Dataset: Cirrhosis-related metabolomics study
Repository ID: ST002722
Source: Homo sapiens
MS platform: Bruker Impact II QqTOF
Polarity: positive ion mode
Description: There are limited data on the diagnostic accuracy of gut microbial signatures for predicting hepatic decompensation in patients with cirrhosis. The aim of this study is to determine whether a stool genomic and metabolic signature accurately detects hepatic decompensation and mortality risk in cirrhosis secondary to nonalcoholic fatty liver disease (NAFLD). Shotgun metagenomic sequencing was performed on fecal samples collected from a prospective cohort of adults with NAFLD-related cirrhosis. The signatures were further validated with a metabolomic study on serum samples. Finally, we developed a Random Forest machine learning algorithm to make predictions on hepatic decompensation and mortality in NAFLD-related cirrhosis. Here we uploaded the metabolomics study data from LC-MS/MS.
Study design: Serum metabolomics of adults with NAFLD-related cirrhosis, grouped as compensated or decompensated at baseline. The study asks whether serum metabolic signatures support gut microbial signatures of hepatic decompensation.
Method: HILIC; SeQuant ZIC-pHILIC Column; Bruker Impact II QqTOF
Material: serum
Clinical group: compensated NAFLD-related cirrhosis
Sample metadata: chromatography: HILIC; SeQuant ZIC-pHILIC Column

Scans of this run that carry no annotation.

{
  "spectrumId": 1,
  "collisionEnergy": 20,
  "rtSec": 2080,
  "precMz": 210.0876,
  "peaks": [[168.0754,1.00]]
}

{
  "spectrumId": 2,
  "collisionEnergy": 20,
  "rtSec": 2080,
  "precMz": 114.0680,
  "peaks": [[70.0654,1.00],[114.0655,0.82]]
}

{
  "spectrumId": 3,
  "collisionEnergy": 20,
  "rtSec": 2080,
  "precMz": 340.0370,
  "peaks": [[90.0552,0.69],[338.3426,1.00]]
}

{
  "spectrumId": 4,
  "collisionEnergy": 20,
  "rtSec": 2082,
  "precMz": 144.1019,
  "peaks": [[121.9658,1.00]]
}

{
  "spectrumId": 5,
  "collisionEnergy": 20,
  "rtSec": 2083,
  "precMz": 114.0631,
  "peaks": [[70.0655,0.93],[114.0663,1.00]]
}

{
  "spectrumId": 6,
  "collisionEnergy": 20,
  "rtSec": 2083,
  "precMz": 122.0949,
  "peaks": [[122.0975,1.00]]
}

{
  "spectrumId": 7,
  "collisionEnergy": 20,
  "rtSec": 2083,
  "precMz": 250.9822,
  "peaks": [[196.9659,0.62],[223.9745,1.00],[241.9869,0.73]]
}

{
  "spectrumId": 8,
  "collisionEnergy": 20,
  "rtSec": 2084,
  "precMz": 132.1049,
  "peaks": [[86.0970,1.00]]
}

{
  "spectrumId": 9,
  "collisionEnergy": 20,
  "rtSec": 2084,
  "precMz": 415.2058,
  "peaks": [[119.0854,1.00],[135.0818,0.19]]
}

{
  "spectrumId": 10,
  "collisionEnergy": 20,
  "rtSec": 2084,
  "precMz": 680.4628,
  "peaks": [[607.3888,0.19],[608.3968,0.08],[663.4569,1.00],[664.4587,0.43],[665.4609,0.14]]
}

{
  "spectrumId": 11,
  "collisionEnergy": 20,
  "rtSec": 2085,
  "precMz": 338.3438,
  "peaks": [[90.0555,0.70],[338.3405,1.00]]
}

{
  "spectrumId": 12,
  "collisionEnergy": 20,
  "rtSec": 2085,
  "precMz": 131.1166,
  "peaks": [[86.0965,1.00]]
}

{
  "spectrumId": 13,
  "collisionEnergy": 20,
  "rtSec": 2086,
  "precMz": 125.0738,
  "peaks": [[125.0714,1.00]]
}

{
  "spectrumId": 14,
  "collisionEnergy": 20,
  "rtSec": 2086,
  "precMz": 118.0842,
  "peaks": [[70.0657,0.13],[72.0809,1.00]]
}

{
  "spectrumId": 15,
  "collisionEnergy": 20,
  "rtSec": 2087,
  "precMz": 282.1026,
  "peaks": [[73.0291,0.94],[282.1017,1.00]]
}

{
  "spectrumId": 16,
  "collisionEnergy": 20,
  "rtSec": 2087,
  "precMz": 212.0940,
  "peaks": [[212.0949,1.00]]
}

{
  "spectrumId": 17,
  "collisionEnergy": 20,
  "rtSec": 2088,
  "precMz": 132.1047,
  "peaks": [[86.0964,1.00],[89.0713,0.16]]
}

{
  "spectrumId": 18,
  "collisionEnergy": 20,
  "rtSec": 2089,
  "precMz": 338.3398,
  "peaks": [[90.0548,1.00],[338.3414,0.97]]
}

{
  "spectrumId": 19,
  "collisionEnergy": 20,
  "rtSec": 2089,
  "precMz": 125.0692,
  "peaks": [[108.0444,1.00],[125.0709,0.85]]
}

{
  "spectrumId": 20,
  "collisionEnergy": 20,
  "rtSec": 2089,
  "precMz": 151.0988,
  "peaks": [[95.0600,1.00]]
}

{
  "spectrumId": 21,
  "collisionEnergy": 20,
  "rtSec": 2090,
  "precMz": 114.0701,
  "peaks": [[70.0654,0.95],[114.0663,1.00]]
}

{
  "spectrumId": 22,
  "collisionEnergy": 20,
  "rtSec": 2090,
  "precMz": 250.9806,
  "peaks": [[196.9655,0.58],[223.9764,1.00],[241.9888,0.75]]
}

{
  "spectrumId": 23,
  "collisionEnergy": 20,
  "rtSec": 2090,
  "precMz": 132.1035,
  "peaks": [[86.0964,1.00],[89.0714,0.18]]
}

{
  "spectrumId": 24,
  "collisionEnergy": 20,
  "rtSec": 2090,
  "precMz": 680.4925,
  "peaks": [[607.3952,0.19],[608.4014,0.08],[663.4549,1.00],[664.4561,0.44],[665.4594,0.13]]
}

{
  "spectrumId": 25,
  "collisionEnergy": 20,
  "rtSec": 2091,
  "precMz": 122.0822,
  "peaks": [[122.0973,1.00]]
}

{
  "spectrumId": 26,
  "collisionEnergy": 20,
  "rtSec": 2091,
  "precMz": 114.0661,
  "peaks": [[70.0650,1.00],[114.0661,0.85]]
}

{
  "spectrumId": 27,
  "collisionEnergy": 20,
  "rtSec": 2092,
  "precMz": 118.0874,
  "peaks": [[72.0809,1.00]]
}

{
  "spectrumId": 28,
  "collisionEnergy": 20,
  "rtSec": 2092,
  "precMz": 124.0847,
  "peaks": [[122.0959,1.00]]
}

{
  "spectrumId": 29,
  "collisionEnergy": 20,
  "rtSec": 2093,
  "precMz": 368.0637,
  "peaks": [[72.0804,0.48],[116.0707,0.36],[118.0859,1.00]]
}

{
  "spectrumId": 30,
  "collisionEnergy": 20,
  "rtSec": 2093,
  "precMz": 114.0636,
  "peaks": [[70.0656,1.00],[114.0666,0.81]]
}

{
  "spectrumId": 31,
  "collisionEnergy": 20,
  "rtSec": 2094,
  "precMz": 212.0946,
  "peaks": [[150.0661,0.74],[212.0957,1.00]]
}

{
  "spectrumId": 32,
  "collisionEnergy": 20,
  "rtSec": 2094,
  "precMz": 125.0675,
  "peaks": [[84.0444,0.63],[125.0714,1.00]]
}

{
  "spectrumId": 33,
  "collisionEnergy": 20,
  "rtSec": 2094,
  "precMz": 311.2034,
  "peaks": [[91.0544,1.00],[149.0221,0.28]]
}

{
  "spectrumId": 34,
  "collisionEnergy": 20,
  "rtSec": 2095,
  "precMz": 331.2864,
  "peaks": [[91.0544,1.00],[149.0233,0.33]]
}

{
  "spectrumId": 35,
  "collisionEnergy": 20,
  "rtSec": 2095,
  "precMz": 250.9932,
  "peaks": [[196.9655,0.46],[223.9760,1.00],[241.9867,0.72]]
}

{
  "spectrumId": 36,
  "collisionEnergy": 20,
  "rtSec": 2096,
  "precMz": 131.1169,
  "peaks": [[86.0965,1.00]]
}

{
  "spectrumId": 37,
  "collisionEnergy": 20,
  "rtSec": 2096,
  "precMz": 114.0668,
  "peaks": [[70.0653,0.98],[114.0661,1.00]]
}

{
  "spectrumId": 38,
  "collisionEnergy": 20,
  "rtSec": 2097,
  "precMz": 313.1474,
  "peaks": [[91.0545,1.00],[149.0233,0.41],[193.1236,0.23],[311.2001,0.28]]
}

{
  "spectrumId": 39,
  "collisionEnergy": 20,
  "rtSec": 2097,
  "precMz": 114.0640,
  "peaks": [[70.0651,1.00],[114.0661,0.80]]
}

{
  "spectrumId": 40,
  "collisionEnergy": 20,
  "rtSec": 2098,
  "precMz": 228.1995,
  "peaks": [[81.0697,0.38],[95.0854,1.00],[109.1011,0.49]]
}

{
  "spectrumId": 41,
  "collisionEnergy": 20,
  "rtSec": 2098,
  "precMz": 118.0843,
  "peaks": [[72.0810,1.00]]
}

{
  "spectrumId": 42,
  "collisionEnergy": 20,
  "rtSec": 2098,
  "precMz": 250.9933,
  "peaks": [[196.9656,0.55],[223.9758,1.00],[241.9856,0.82]]
}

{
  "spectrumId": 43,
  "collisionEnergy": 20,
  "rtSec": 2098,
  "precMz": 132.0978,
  "peaks": [[86.0965,1.00],[89.0706,0.15]]
}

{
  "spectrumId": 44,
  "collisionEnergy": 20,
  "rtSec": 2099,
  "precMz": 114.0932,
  "peaks": [[70.0651,1.00]]
}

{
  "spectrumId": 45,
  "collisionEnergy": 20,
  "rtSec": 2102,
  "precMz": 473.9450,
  "peaks": [[473.9597,1.00]]
}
